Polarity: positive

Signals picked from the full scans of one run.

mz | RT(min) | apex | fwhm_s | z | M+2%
231.928 | 0.70 | 1.0e2 | 3 | - | -
223.986 | 0.71 | 6.0e2 | 4 | - | -
640.879 | 0.71 | 6.0e2 | 4 | 1 | 49
639.881 | 0.71 | 4.1e2 | 5 | - | -
671.834 | 0.71 | 3.2e2 | 4 | - | -
111.010 | 0.71 | 3.1e2 | 5 | - | -
382.927 | 0.71 | 3.0e2 | 4 | - | -
669.832 | 0.71 | 3.0e2 | 4 | - | -
670.834 | 0.71 | 2.6e2 | 4 | - | -
384.927 | 0.71 | 2.3e2 | 4 | - | -
225.987 | 0.71 | 2.3e2 | 4 | 1 | -
413.884 | 0.71 | 2.2e2 | 4 | - | -
184.960 | 0.71 | 2.1e2 | 4 | - | -
383.929 | 0.71 | 1.8e2 | 3 | - | -
183.963 | 0.71 | 1.8e2 | 4 | - | -
114.988 | 0.71 | 1.8e2 | 5 | - | -
643.866 | 0.71 | 1.8e2 | 4 | - | -
673.825 | 0.71 | 1.6e2 | 4 | - | -
202.972 | 0.71 | 1.6e2 | 4 | - | -
410.923 | 0.71 | 1.4e2 | 4 | - | -
526.899 | 0.71 | 1.4e2 | 4 | - | -
414.884 | 0.71 | 1.3e2 | 4 | - | -
524.902 | 0.71 | 1.3e2 | 4 | - | -
613.875 | 0.71 | 1.0e2 | 3 | - | -
527.886 | 0.71 | 9.4e1 | 3 | - | -
611.883 | 0.71 | 9.1e1 | 4 | - | -
450.901 | 0.71 | 7.7e1 | 4 | - | -
498.901 | 0.71 | 7.4e1 | 4 | - | -
496.905 | 0.71 | 7.3e1 | 4 | - | -
528.888 | 0.71 | 7.0e1 | 3 | - | -
109.998 | 0.72 | 8.0e2 | 3 | - | -
638.881 | 0.72 | 4.1e2 | 4 | - | -
200.972 | 0.72 | 4.1e2 | 4 | - | -
213.915 | 0.72 | 2.7e2 | 4 | - | -
254.942 | 0.72 | 2.7e2 | 4 | - | -
224.990 | 0.72 | 2.4e2 | 4 | - | -
183.966 | 0.72 | 1.9e2 | 4 | - | -
268.951 | 0.72 | 1.9e2 | 4 | - | -
128.020 | 0.72 | 1.5e2 | 4 | - | -
151.037 | 0.72 | 1.4e2 | 5 | 1 | 24
201.975 | 0.72 | 1.3e2 | 3 | - | -
299.902 | 0.72 | 1.2e2 | 3 | - | -
644.858 | 0.72 | 1.1e2 | 3 | - | -
270.950 | 0.72 | 1.0e2 | 3 | - | -
700.794 | 0.72 | 9.8e1 | 3 | 1 | 66
610.885 | 0.72 | 9.5e1 | 4 | - | -
525.900 | 0.72 | 9.5e1 | 2 | - | -
112.968 | 0.72 | 9.5e1 | 5 | - | -
444.830 | 0.72 | 8.5e1 | 4 | - | -
452.901 | 0.72 | 8.0e1 | 3 | - | -
411.921 | 0.72 | 7.8e1 | 4 | - | -
296.942 | 0.72 | 7.4e1 | 5 | - | -
110.264 | 0.72 | 7.1e1 | 3 | - | -
755.853 | 0.72 | 7.1e1 | 4 | - | -
441.879 | 0.72 | 6.8e1 | 3 | - | -
112.006 | 0.73 | 3.2e2 | 5 | - | -
140.962 | 0.73 | 2.3e2 | 5 | - | -
268.948 | 0.73 | 2.0e2 | 4 | - | -
214.918 | 0.73 | 9.0e1 | 4 | - | -
129.036 | 0.73 | 8.7e1 | 4 | - | -
269.950 | 0.73 | 8.5e1 | 4 | - | -
555.854 | 0.73 | 7.5e1 | 3 | - | -
542.728 | 0.78 | 5.8e2 | 3 | - | -
458.768 | 0.78 | 4.9e2 | 3 | - | -
274.875 | 0.78 | 3.1e2 | 3 | - | -
544.724 | 0.78 | 3.1e2 | 3 | - | -
442.797 | 0.78 | 2.0e2 | 3 | - | -
190.913 | 0.78 | 1.2e2 | 3 | - | -
444.792 | 0.78 | 8.7e1 | 2 | - | -
290.845 | 0.79 | 2.6e3 | 3 | - | -
380.765 | 0.79 | 4.4e2 | 2 | - | -
632.649 | 0.79 | 3.3e2 | 2 | - | -
716.609 | 0.79 | 2.7e2 | 2 | - | -
464.728 | 0.79 | 2.5e2 | 2 | - | -
124.924 | 0.79 | 2.2e2 | 3 | - | -
382.767 | 0.79 | 2.2e2 | 2 | - | -
718.609 | 0.79 | 2.2e2 | 3 | - | -
868.549 | 0.79 | 1.0e2 | 4 | - | -
954.496 | 0.79 | 8.9e1 | 3 | - | -
206.881 | 0.79 | 1.6e3 | 3 | - | -
122.923 | 0.79 | 1.1e3 | 4 | - | -
292.846 | 0.79 | 8.7e2 | 3 | - | -
208.886 | 0.79 | 4.9e2 | 3 | - | -
291.853 | 0.79 | 1.5e2 | 3 | - | -
702.632 | 0.79 | 1.1e2 | 5 | - | -
374.811 | 0.79 | 1.0e2 | 3 | - | -
792.551 | 0.79 | 9.6e1 | 3 | - | -
208.973 | 0.81 | 9.1e2 | 2 | - | -
112.897 | 0.81 | 5.8e2 | 2 | - | -
204.870 | 0.82 | 1.9e2 | 2 | - | -
185.032 | 0.83 | 3.4e2 | 2 | - | -
171.017 | 0.83 | 2.8e2 | 2 | - | -
340.806 | 0.83 | 1.3e2 | 2 | - | -
468.741 | 0.83 | 1.1e2 | 2 | - | -
174.894 | 0.84 | 2.2e2 | 5 | - | -
310.826 | 0.85 | 1.7e2 | 3 | - | -
186.018 | 0.85 | 1.5e2 | 2 | - | -
258.115 | 0.85 | 1.1e2 | 3 | - | -
305.136 | 0.85 | 1.0e2 | 4 | - | -
148.058 | 0.85 | 5.9e2 | 4 | - | -
